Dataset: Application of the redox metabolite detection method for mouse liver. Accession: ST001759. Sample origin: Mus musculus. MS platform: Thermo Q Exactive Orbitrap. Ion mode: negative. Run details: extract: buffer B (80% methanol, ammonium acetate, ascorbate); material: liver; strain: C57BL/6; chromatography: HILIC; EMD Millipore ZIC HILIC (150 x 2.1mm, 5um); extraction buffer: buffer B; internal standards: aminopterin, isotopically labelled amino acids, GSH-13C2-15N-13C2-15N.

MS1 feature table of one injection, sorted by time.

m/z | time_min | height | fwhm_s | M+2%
166.023 | 20.16 | 1.8e4 | 26 | -
96.009 | 20.16 | 1.8e4 | 17 | -
360.827 | 20.19 | 3.8e4 | 10 | -
222.924 | 20.19 | 3.5e4 | 17 | -
216.931 | 20.19 | 2.9e4 | 27 | -
199.098 | 20.19 | 2.2e4 | 26 | -
450.788 | 20.19 | 2.0e4 | 12 | -
482.764 | 20.19 | 1.9e4 | 14 | -
211.134 | 20.19 | 1.8e4 | 12 | -
382.819 | 20.21 | 1.1e5 | 20 | -
504.756 | 20.21 | 4.7e4 | 13 | -
384.817 | 20.21 | 3.1e4 | 8 | -
93.019 | 20.21 | 2.8e4 | 33 | -
157.051 | 20.21 | 2.2e4 | 48 | -
221.182 | 20.21 | 2.1e4 | 13 | -
111.045 | 20.24 | 2.5e4 | 17 | -
153.092 | 20.24 | 2.0e4 | 50 | -
466.762 | 20.26 | 2.6e4 | 14 | -
96.977 | 20.26 | 4.6e4 | 9 | -
344.824 | 20.26 | 4.2e4 | 22 | -
74.994 | 20.26 | 2.3e4 | 26 | -
298.047 | 20.26 | 2.0e4 | 12 | -
420.816 | 20.29 | 1.9e4 | 15 | -
304.870 | 20.29 | 1.9e4 | 7 | -
464.764 | 20.32 | 8.8e4 | 26 | -
298.877 | 20.32 | 5.4e4 | 18 | -
586.703 | 20.32 | 3.0e4 | 17 | -
604.674 | 20.32 | 2.7e4 | 5 | -
236.106 | 20.32 | 1.9e4 | 3 | -
97.030 | 20.32 | 1.8e4 | 6 | -
520.730 | 20.33 | 4.2e4 | 24 | -
398.792 | 20.34 | 1.2e5 | 47 | -
480.738 | 20.34 | 1.1e5 | 42 | -
400.790 | 20.34 | 4.2e4 | 40 | -
602.677 | 20.34 | 3.7e4 | 37 | -
92.025 | 20.34 | 2.6e4 | 11 | -
442.772 | 20.34 | 2.4e4 | 18 | -
224.166 | 20.34 | 2.2e4 | 8 | -
201.113 | 20.34 | 1.9e4 | 9 | -
564.720 | 20.37 | 1.9e4 | 9 | -
96.985 | 20.37 | 1.8e4 | 24 | -
134.970 | 20.39 | 2.5e4 | 12 | -
159.103 | 20.39 | 2.3e4 | 32 | -
254.872 | 20.39 | 2.1e4 | 11 | -
320.844 | 20.42 | 4.7e4 | 44 | -
580.694 | 20.44 | 3.3e4 | 5 | -
237.865 | 20.44 | 2.1e4 | 6 | -
554.677 | 20.44 | 2.1e4 | 24 | -
284.268 | 20.44 | 1.9e4 | 10 | -
156.914 | 20.49 | 2.8e4 | 33 | -
432.921 | 20.49 | 2.6e4 | 5 | -
194.908 | 20.49 | 2.2e4 | 12 | -
183.103 | 20.49 | 1.9e4 | 30 | -
360.798 | 20.52 | 7.0e4 | 39 | -
162.948 | 20.54 | 5.4e4 | 36 | -
117.963 | 20.54 | 2.4e4 | 36 | -
116.080 | 20.54 | 2.4e4 | 20 | -
265.164 | 20.54 | 1.8e4 | 5 | -
74.994 | 20.57 | 2.1e4 | 18 | -
734.582 | 20.57 | 2.1e4 | 11 | -
718.606 | 20.57 | 2.1e4 | 8 | -
392.775 | 20.57 | 2.0e4 | 15 | -
416.764 | 20.59 | 5.3e4 | 36 | -
498.710 | 20.59 | 5.2e4 | 32 | -
74.968 | 20.59 | 4.4e4 | 39 | -
618.652 | 20.59 | 4.1e4 | 33 | -
436.774 | 20.59 | 3.6e4 | 26 | -
432.738 | 20.59 | 3.3e4 | 18 | -
538.702 | 20.59 | 2.5e4 | 24 | -
127.040 | 20.59 | 2.4e4 | 26 | -
141.019 | 20.59 | 2.2e4 | 11 | -
596.669 | 20.62 | 4.1e4 | 23 | -
552.678 | 20.62 | 3.5e4 | 26 | -
474.730 | 20.62 | 2.6e4 | 13 | -
458.757 | 20.62 | 2.2e4 | 11 | -
720.608 | 20.62 | 2.1e4 | 6 | -
232.925 | 20.62 | 1.9e4 | 5 | -
194.908 | 20.62 | 1.8e4 | 12 | -
270.849 | 20.62 | 1.8e4 | 9 | -
336.818 | 20.64 | 9.9e4 | 29 | -
536.704 | 20.64 | 4.3e4 | 36 | -
636.624 | 20.64 | 2.3e4 | 18 | -
496.712 | 20.64 | 1.0e5 | 32 | -
201.113 | 20.64 | 2.0e4 | 12 | -
634.626 | 20.67 | 4.2e4 | 22 | -
396.797 | 20.67 | 2.3e4 | 11 | -
118.964 | 20.67 | 2.3e4 | 36 | -
116.080 | 20.67 | 1.8e4 | 17 | -
514.684 | 20.69 | 2.8e4 | 21 | -
278.852 | 20.69 | 7.9e4 | 44 | -
430.740 | 20.69 | 7.3e4 | 24 | -
376.772 | 20.69 | 6.7e4 | 24 | -
512.686 | 20.69 | 5.0e4 | 25 | -
172.926 | 20.69 | 4.9e4 | 36 | -
482.736 | 20.69 | 4.5e4 | 35 | -
314.851 | 20.69 | 4.4e4 | 30 | -
93.019 | 20.69 | 2.9e4 | 8 | -
200.903 | 20.69 | 2.8e4 | 36 | -
598.666 | 20.69 | 2.4e4 | 16 | -
438.772 | 20.69 | 1.9e4 | 15 | -
514.712 | 20.69 | 1.9e4 | 17 | -
392.786 | 20.69 | 1.8e4 | 30 | -
620.651 | 20.71 | 2.5e4 | 30 | -
254.872 | 20.72 | 3.3e4 | 17 | -
124.007 | 20.72 | 2.6e4 | 12 | -
238.898 | 20.72 | 2.1e4 | 32 | -
432.921 | 20.74 | 1.8e4 | 11 | -
216.916 | 20.74 | 9.4e4 | 39 | -
96.977 | 20.74 | 4.9e4 | 18 | -
338.816 | 20.74 | 3.0e4 | 27 | -
166.023 | 20.74 | 2.2e4 | 14 | -
292.192 | 20.74 | 2.0e4 | 7 | -
198.954 | 20.74 | 1.9e4 | 15 | -
232.905 | 20.76 | 2.7e4 | 30 | -
257.982 | 20.77 | 2.1e4 | 5 | -
436.789 | 20.79 | 2.0e4 | 38 | -
254.872 | 20.82 | 2.0e4 | 6 | -
354.820 | 20.82 | 1.9e4 | 9 | -
522.727 | 20.82 | 1.8e4 | 5 | -
97.030 | 20.87 | 2.1e4 | 12 | -
336.809 | 20.89 | 2.3e4 | 39 | -
96.977 | 20.92 | 4.2e4 | 8 | -
498.739 | 20.92 | 2.7e4 | 6 | -
266.893 | 20.92 | 1.8e4 | 11 | -
395.969 | 20.97 | 3.6e4 | 6 | -
